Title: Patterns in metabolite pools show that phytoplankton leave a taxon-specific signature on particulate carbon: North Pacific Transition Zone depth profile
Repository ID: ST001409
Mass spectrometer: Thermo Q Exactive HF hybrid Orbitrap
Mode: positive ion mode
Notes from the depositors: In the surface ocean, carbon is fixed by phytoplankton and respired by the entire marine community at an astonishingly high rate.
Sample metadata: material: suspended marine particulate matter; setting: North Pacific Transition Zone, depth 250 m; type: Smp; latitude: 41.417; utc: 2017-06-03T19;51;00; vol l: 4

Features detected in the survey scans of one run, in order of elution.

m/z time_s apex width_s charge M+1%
109.029 3 1.4e5 6 - -
225.043 3 1.4e5 6 - -
167.107 3 1.1e5 6 - -
151.075 3 9.8e4 6 - -
139.075 3 9.6e4 6 - -
113.024 3 9.0e4 6 - -
221.084 3 8.3e4 6 - -
121.029 3 8.1e4 6 - -
165.091 3 6.7e4 6 - -
139.039 3 6.4e4 6 - -
161.096 3 5.1e4 9 - -
169.086 3 4.8e4 6 - -
445.120 3 4.6e4 6 - -
201.185 3 3.9e4 6 - -
98.024 3 3.7e4 6 - -
149.133 3 3.1e4 6 - -
149.060 4 1.0e5 7 - -
135.044 4 8.3e4 6 - -
127.039 4 7.7e4 6 - -
221.153 4 4.9e4 6 - -
136.052 4 4.9e4 6 - -
148.039 4 4.9e4 6 - -
185.117 4 4.4e4 6 - -
185.154 4 4.2e4 5 - -
183.102 4 4.0e4 6 - -
167.070 4 3.9e4 6 - -
183.174 4 3.6e4 6 - -
97.943 4 3.4e4 5 - -
167.143 4 3.2e4 6 - -
104.035 4 2.9e4 6 - -
181.159 4 2.7e4 6 - -
119.049 4 2.5e4 5 - -
102.055 5 1.1e5 8 - -
391.284 5 1.1e5 8 1 26
116.071 5 1.1e5 9 - -
228.069 5 9.7e4 7 - -
79.022 5 9.1e4 6 - -
210.058 5 8.1e4 4 - -
199.169 5 7.2e4 6 - -
93.022 5 6.8e4 3 - -
186.149 5 5.5e4 5 - -
177.055 5 5.2e4 5 - -
108.056 5 5.2e4 3 - -
147.102 5 4.7e4 38 - -
183.138 5 3.5e4 5 - -
181.086 5 3.5e4 6 - -
142.050 5 3.2e4 4 - -
217.159 5 2.6e4 5 - -
217.180 5 2.5e4 3 - -
75.056 6 1.4e5 5 - -
123.056 6 1.0e5 5 - -
108.045 6 8.6e4 6 - -
66.035 6 4.7e4 15 - -
98.061 7 1.5e5 5 - -
141.102 7 1.4e5 3 - -
89.035 7 6.8e4 9 - -
128.107 7 6.5e4 16 - -
152.071 7 6.1e4 91 - -
140.071 7 5.8e4 5 - -
115.087 7 5.6e4 12 - -
67.042 7 5.5e4 4 - -
520.355 8 1.1e5 5 - -
327.337 8 9.6e4 9 - -
334.003 8 8.8e4 3 - -
465.260 8 4.9e4 7 - -
272.970 9 1.3e5 97 - -
398.265 9 1.2e5 10 - -
380.174 9 1.1e5 7 - -
358.234 9 1.1e5 6 - -
286.212 9 9.5e4 9 - -
449.265 9 8.7e4 8 - -
280.121 9 7.6e4 6 - -
389.207 9 6.8e4 5 - -
211.108 9 6.6e4 6 - -
297.160 9 6.3e4 40 - -
433.255 9 6.1e4 8 - -
288.207 9 6.1e4 11 - -
422.184 9 5.4e4 8 - -
292.036 9 3.1e4 6 - -
301.176 9 2.8e4 7 - -
273.254 9 2.7e4 8 - -
381.238 10 1.3e5 8 - -
237.946 10 1.1e5 8 - -
239.944 10 8.6e4 8 - -
152.948 10 5.0e4 57 - -
310.061 10 4.6e4 7 - -
294.952 10 4.3e4 60 - -
356.233 10 4.1e4 8 - -
302.139 10 3.9e4 90 - -
451.280 10 3.5e4 7 - -
274.274 10 3.3e4 6 - -
364.212 10 3.2e4 6 - -
382.222 10 3.0e4 6 - -
253.059 10 2.7e4 6 - -
290.160 10 2.4e4 6 - -
384.978 11 1.0e5 12 - -
271.144 11 5.1e4 8 - -
359.966 11 5.0e4 9 - -
403.025 11 4.6e4 7 - -
430.037 11 3.8e4 6 - -
